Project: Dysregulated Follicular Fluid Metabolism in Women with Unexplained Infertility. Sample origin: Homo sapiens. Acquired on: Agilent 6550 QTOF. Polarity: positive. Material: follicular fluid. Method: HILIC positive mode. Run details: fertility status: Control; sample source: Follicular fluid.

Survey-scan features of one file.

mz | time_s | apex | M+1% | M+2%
679.6230 | 174 | 1.9e3 | - | -
326.3746 | 174 | 1.9e3 | - | -
141.1370 | 174 | 1.8e3 | - | -
251.1161 | 182 | 1.7e3 | - | -
248.1667 | 182 | 1.6e3 | - | -
603.7056 | 182 | 9.0e2 | - | -
777.5745 | 182 | 8.8e2 | - | -
545.7466 | 182 | 8.0e2 | - | -
547.1639 | 182 | 7.4e2 | - | -
528.2653 | 185 | 7.8e3 | - | -
194.0041 | 185 | 2.5e3 | - | -
200.0647 | 185 | 1.6e3 | - | -
380.3329 | 185 | 1.1e3 | - | -
543.7504 | 185 | 1.0e3 | - | -
837.5353 | 185 | 1.0e3 | - | -
583.8668 | 185 | 1.0e3 | - | -
839.5325 | 185 | 7.4e2 | - | -
719.6212 | 185 | 7.0e2 | - | -
265.0779 | 188 | 2.5e3 | - | -
427.8339 | 188 | 1.6e3 | - | -
545.1673 | 188 | 1.1e3 | - | -
362.1319 | 188 | 1.1e3 | - | -
196.0016 | 188 | 1.0e3 | - | -
397.3010 | 188 | 8.8e2 | - | -
309.9202 | 188 | 8.7e2 | - | -
851.5118 | 188 | 7.4e2 | - | -
650.5875 | 192 | 4.8e3 | 45 | -
230.1376 | 192 | 3.7e3 | - | -
174.1468 | 192 | 3.6e3 | - | -
438.3742 | 192 | 3.1e3 | - | -
465.9523 | 192 | 1.4e3 | - | -
307.0621 | 192 | 1.1e3 | - | -
145.1675 | 192 | 1.0e3 | - | -
429.8311 | 192 | 9.9e2 | - | -
608.3827 | 192 | 9.9e2 | - | -
425.8373 | 192 | 9.3e2 | - | -
537.1609 | 192 | 9.3e2 | - | -
601.9265 | 192 | 9.3e2 | - | -
397.1021 | 192 | 8.2e2 | - | -
611.1800 | 192 | 8.2e2 | - | -
779.5586 | 192 | 7.8e2 | - | -
363.3059 | 192 | 6.9e2 | - | -
678.6191 | 194 | 3.9e3 | - | -
529.2686 | 194 | 2.6e3 | - | -
388.2507 | 194 | 1.6e3 | - | -
134.1157 | 194 | 1.5e3 | - | -
272.0996 | 194 | 1.4e3 | - | -
543.9674 | 194 | 1.3e3 | - | -
407.9966 | 194 | 1.2e3 | - | -
659.8835 | 194 | 1.1e3 | - | -
706.6491 | 194 | 1.1e3 | - | -
139.0611 | 194 | 1.1e3 | - | -
581.8695 | 194 | 1.0e3 | - | -
272.0204 | 194 | 1.0e3 | - | -
737.9002 | 194 | 9.6e2 | - | -
505.8501 | 194 | 8.7e2 | - | -
321.1807 | 194 | 8.2e2 | - | -
419.3105 | 194 | 8.1e2 | - | -
661.8811 | 194 | 7.3e2 | - | -
446.8835 | 197 | 2.8e3 | - | -
144.1102 | 197 | 2.3e3 | - | -
174.9360 | 197 | 2.1e3 | - | -
237.1002 | 197 | 1.8e3 | - | -
736.5351 | 197 | 1.8e3 | - | -
202.0508 | 197 | 1.5e3 | - | -
121.0745 | 197 | 1.4e3 | - | -
181.0518 | 197 | 1.3e3 | - | -
680.4823 | 197 | 1.2e3 | - | -
168.0746 | 197 | 1.2e3 | - | -
385.1762 | 197 | 9.9e2 | - | -
611.3588 | 197 | 9.9e2 | - | -
540.5308 | 197 | 9.5e2 | - | -
120.0807 | 197 | 8.8e2 | - | -
351.0574 | 197 | 8.4e2 | - | -
190.2001 | 197 | 8.0e2 | - | -
434.7761 | 201 | 3.8e3 | 56 | -
289.0434 | 201 | 2.1e3 | - | -
368.8678 | 201 | 2.1e3 | - | -
593.5920 | 201 | 2.0e3 | 47 | -
644.4884 | 201 | 2.0e3 | 41 | -
722.3326 | 201 | 1.5e3 | - | -
434.2390 | 201 | 1.4e3 | - | -
228.1793 | 201 | 1.3e3 | - | -
172.1125 | 201 | 1.2e3 | - | -
682.7995 | 201 | 1.2e3 | - | -
441.2751 | 201 | 1.1e3 | - | -
240.1788 | 201 | 9.7e2 | - | -
601.4647 | 201 | 9.6e2 | - | -
245.1290 | 201 | 9.5e2 | - | -
469.3886 | 201 | 9.4e2 | - | -
231.0878 | 201 | 9.0e2 | - | -
228.2658 | 201 | 6.7e2 | - | -
226.1777 | 206 | 5.7e3 | - | -
188.0910 | 206 | 3.7e3 | - | -
354.8914 | 206 | 2.8e3 | - | -
274.8782 | 206 | 2.3e3 | - | -
624.8419 | 206 | 1.8e3 | - | -
778.5444 | 206 | 1.8e3 | 54 | -
200.0920 | 206 | 1.7e3 | - | -
546.8257 | 206 | 1.5e3 | - | -
244.1877 | 206 | 1.5e3 | - | -
198.1833 | 206 | 1.5e3 | - | -
370.4119 | 206 | 1.3e3 | - | -
269.0718 | 206 | 1.2e3 | - | -
548.8239 | 206 | 1.2e3 | - | -
319.1291 | 206 | 1.2e3 | - | -
211.1889 | 206 | 1.0e3 | - | -
448.2527 | 206 | 9.5e2 | - | -
332.8365 | 206 | 9.2e2 | - | -
248.0673 | 206 | 9.2e2 | - | -
355.3644 | 206 | 8.9e2 | - | -
740.7579 | 206 | 8.0e2 | - | -
266.1698 | 208 | 5.5e3 | - | -
103.0531 | 208 | 1.5e3 | - | -
344.2227 | 208 | 1.5e3 | - | -
122.0697 | 208 | 1.5e3 | - | -
468.8105 | 208 | 1.4e3 | - | -
271.1674 | 208 | 1.3e3 | - | -
429.1166 | 208 | 1.3e3 | - | -
664.7394 | 208 | 1.2e3 | - | -
470.8080 | 208 | 1.2e3 | - | -
512.4984 | 208 | 1.1e3 | - | -
214.2503 | 208 | 1.0e3 | - | -
391.2801 | 208 | 9.9e2 | - | -
357.1436 | 212 | 5.2e3 | - | -
120.1002 | 212 | 5.1e3 | - | -
344.2062 | 212 | 2.8e3 | - | -
189.0725 | 212 | 1.8e3 | - | -
255.1574 | 212 | 1.7e3 | - | -
144.9801 | 212 | 1.5e3 | - | -
415.1013 | 212 | 1.3e3 | - | -
610.1782 | 212 | 1.1e3 | - | -
119.1042 | 212 | 1.1e3 | - | -
392.7910 | 212 | 9.1e2 | - | -
127.0719 | 215 | 6.1e3 | - | -
343.1281 | 215 | 2.4e3 | - | -
289.0380 | 215 | 2.0e3 | - | -
299.1201 | 215 | 1.7e3 | - | -
628.4935 | 215 | 1.7e3 | - | -
404.9534 | 215 | 1.5e3 | - | -
868.5459 | 215 | 1.2e3 | - | -
419.2708 | 215 | 8.7e2 | - | -
230.1128 | 218 | 2.8e3 | - | -
571.4546 | 218 | 1.5e3 | - | -
410.9302 | 218 | 1.4e3 | - | -
564.3536 | 218 | 9.9e2 | - | -
268.1535 | 218 | 8.6e2 | - | -
173.0765 | 222 | 3.7e3 | - | -
212.1623 | 222 | 1.5e3 | - | -
608.5609 | 222 | 1.4e3 | - | -
642.7632 | 222 | 1.4e3 | - | -
213.1116 | 222 | 1.3e3 | - | -
428.6952 | 222 | 1.3e3 | - | -
200.1742 | 222 | 1.2e3 | - | -
157.1675 | 222 | 1.1e3 | - | -
153.1370 | 222 | 1.1e3 | - | -
272.2555 | 222 | 9.9e2 | - | -
294.2455 | 222 | 8.7e2 | - | -
291.0246 | 225 | 4.3e3 | - | -
256.8182 | 225 | 2.2e3 | - | -
254.8209 | 225 | 1.9e3 | - | -
527.4290 | 225 | 1.7e3 | - | -
765.5348 | 225 | 1.5e3 | - | -
406.9485 | 225 | 1.2e3 | - | -
348.9830 | 225 | 1.1e3 | - | -
267.0555 | 225 | 9.3e2 | - | -
126.0642 | 227 | 4.1e3 | - | -
151.0935 | 227 | 1.5e3 | - | -
372.7339 | 227 | 1.4e3 | - | -
231.1405 | 227 | 1.3e3 | - | -
372.9570 | 227 | 1.1e3 | - | -
814.3826 | 227 | 1.1e3 | - | -
765.5687 | 227 | 1.1e3 | - | -
186.1113 | 230 | 7.9e3 | - | -
800.4060 | 230 | 2.6e3 | - | -
584.4674 | 230 | 2.1e3 | - | -
778.4414 | 230 | 1.7e3 | - | -
136.1106 | 230 | 1.4e3 | - | -
282.2763 | 230 | 1.4e3 | - | -
323.1951 | 230 | 1.3e3 | - | -
721.5000 | 230 | 1.2e3 | - | -
772.5248 | 230 | 1.2e3 | - | -
243.1315 | 230 | 1.2e3 | - | -
311.2525 | 230 | 1.1e3 | - | -
138.0533 | 234 | 5.8e3 | - | -
350.0788 | 234 | 4.1e3 | - | -
268.1160 | 234 | 3.4e3 | - | -
780.4387 | 234 | 2.8e3 | - | -
192.1354 | 234 | 2.1e3 | - | -
609.5983 | 234 | 1.8e3 | - | -
526.8475 | 234 | 1.8e3 | - | -
794.4153 | 234 | 1.7e3 | - | -
312.7792 | 234 | 1.6e3 | - | -
488.6502 | 234 | 1.5e3 | - | -
408.9352 | 234 | 1.5e3 | - | -
604.5667 | 234 | 1.2e3 | - | -
622.5384 | 234 | 1.2e3 | - | -
245.2200 | 234 | 1.1e3 | - | -
492.6449 | 234 | 1.1e3 | - | -
325.2682 | 234 | 1.1e3 | - | -
